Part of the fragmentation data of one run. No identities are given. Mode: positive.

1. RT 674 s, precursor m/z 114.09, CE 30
62.025 3
71.030 100
80.035 43
83.039 3
91.002 4
96.081 3
100.025 2
114.092 20

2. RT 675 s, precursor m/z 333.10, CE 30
230.046 4
333.103 100

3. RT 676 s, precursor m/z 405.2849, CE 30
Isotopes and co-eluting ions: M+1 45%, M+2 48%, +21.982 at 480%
50.065 62
206.085 59
244.230 62
277.217 100
278.145 79
359.651 71

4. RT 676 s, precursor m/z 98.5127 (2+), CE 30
56.966 7
57.046 100
58.030 4
116.995 5

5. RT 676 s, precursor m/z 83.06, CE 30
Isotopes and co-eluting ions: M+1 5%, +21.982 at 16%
53.076 52
68.054 52
83.061 100

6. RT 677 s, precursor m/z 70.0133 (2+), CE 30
68.449 100
79.062 78
79.754 86
130.854 84

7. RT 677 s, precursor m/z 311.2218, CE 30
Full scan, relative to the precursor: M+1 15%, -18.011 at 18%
67.055 90
81.071 80
91.055 70
99.081 86
109.101 100
111.081 89
119.086 79

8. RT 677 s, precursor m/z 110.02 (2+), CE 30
72.938 3
76.516 6
77.999 3
85.521 5
86.506 3
87.005 100
87.506 6
88.005 2
88.024 2
96.010 31
97.010 4
98.513 8
113.964 21
131.974 17

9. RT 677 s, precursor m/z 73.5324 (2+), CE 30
56.050 100
56.058 15
56.081 3
57.034 38
57.071 5
75.273 4
76.344 4
123.287 4

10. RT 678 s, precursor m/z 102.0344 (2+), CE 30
56.966 40
58.505 2
59.061 30
60.045 100
61.041 6
61.049 6
67.511 14
76.516 12
79.019 16
88.024 22

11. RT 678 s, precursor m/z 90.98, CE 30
61.887 98
75.106 100

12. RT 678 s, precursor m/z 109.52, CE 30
72.938 2
78.000 4
86.007 5
87.005 100
96.010 29

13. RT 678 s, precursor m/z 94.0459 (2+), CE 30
59.522 12
62.025 4
68.527 12
71.030 100
71.530 15
72.029 9
80.035 69
80.536 12
81.034 7
82.538 14
89.040 3
91.543 4
100.025 2
118.035 4

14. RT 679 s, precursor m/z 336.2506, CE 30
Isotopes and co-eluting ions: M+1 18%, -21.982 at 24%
61.064 8
77.994 8
81.005 8
299.831 9
336.252 100

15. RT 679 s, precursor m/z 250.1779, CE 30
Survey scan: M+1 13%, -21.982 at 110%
84.960 8
92.106 10
143.997 5
204.216 5
230.054 5
250.178 100

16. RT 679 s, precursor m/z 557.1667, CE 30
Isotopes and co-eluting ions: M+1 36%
55.932 4
67.898 4
87.113 4
96.894 5
120.846 4
139.136 4
145.028 17
169.049 8
171.810 4
177.055 100
393.257 5
464.130 4

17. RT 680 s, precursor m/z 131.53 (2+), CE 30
56.966 14
76.516 47
85.521 37
87.005 100
88.005 50
88.024 74
89.003 15
96.010 23
97.010 83
97.029 46
98.008 25
98.513 25
99.513 36
108.518 16

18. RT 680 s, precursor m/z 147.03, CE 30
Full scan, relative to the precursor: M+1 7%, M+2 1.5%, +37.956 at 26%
64.928 9
72.082 3
92.019 3
97.008 5
122.020 5
123.965 47
124.015 100
142.026 38
147.031 8

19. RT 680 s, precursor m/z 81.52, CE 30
54.035 100
61.979 68
66.015 64

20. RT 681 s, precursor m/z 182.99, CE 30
56.943 5
58.066 6
69.034 3
72.938 15
84.961 3
90.949 11
111.045 2
113.964 83
124.938 2
131.975 100
141.959 13
141.978 2
154.991 9
159.969 36

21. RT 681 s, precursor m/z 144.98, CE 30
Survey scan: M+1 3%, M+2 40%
59.061 4
60.959 3
62.930 15
79.019 3
81.015 13
84.961 4
89.022 3
90.020 21
97.008 7
99.026 4
99.045 4
121.967 95
122.020 100
144.983 7

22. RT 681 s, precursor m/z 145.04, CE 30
59.061 5
60.959 4
62.930 16
72.082 3
81.015 16
89.022 3
90.020 23
97.008 10
99.045 4
103.956 4
121.967 100
122.020 98
145.036 6

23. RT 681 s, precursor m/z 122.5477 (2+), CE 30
56.966 34
58.505 6
67.511 14
70.013 6
76.516 14
79.019 61
79.520 3
88.024 100
88.526 4
90.526 4
97.029 12
99.532 6

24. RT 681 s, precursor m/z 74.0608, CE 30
56.050 34
57.034 15
57.071 2
58.030 2
66.849 1
68.996 2
74.061 100

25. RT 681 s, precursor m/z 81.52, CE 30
51.639 94
68.995 100
70.536 88

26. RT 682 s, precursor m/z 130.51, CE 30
56.966 4
60.045 3
77.999 4
79.018 3
86.007 3
87.005 100
88.005 17
88.024 23
96.010 21
97.010 27
97.029 14
106.015 3
113.964 11
115.965 3

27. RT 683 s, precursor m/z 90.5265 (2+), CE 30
50.299 95
74.409 81
78.941 82
80.840 87
94.019 96
96.956 93
103.288 92
111.076 97
147.215 100

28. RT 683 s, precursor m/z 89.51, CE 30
55.055 12
71.069 25
72.045 23
72.081 100

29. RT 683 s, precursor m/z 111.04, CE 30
56.966 4
57.921 3
77.999 3
87.005 100
88.005 5
88.024 5
96.010 30
97.010 7

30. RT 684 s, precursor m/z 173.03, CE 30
99.003 3
107.951 7
109.102 3
122.020 43
125.961 14
130.061 3
130.967 7
132.004 4
145.035 2
148.977 49
149.941 2
149.979 3
150.015 100
173.030 7

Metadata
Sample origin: Zea mays
MS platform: Thermo Q Exactive Orbitrap
Run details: time: 16 days after pollination; material: Maize kernel; method: positive mode; treatment: control temperature (normal day / normal night); chromatography: Reversed phase; ACE Excel 2 C18-PFP (100 x 2.1mm, 2um)
Title: 2014 Biotron Experiment Metabolites
Accession: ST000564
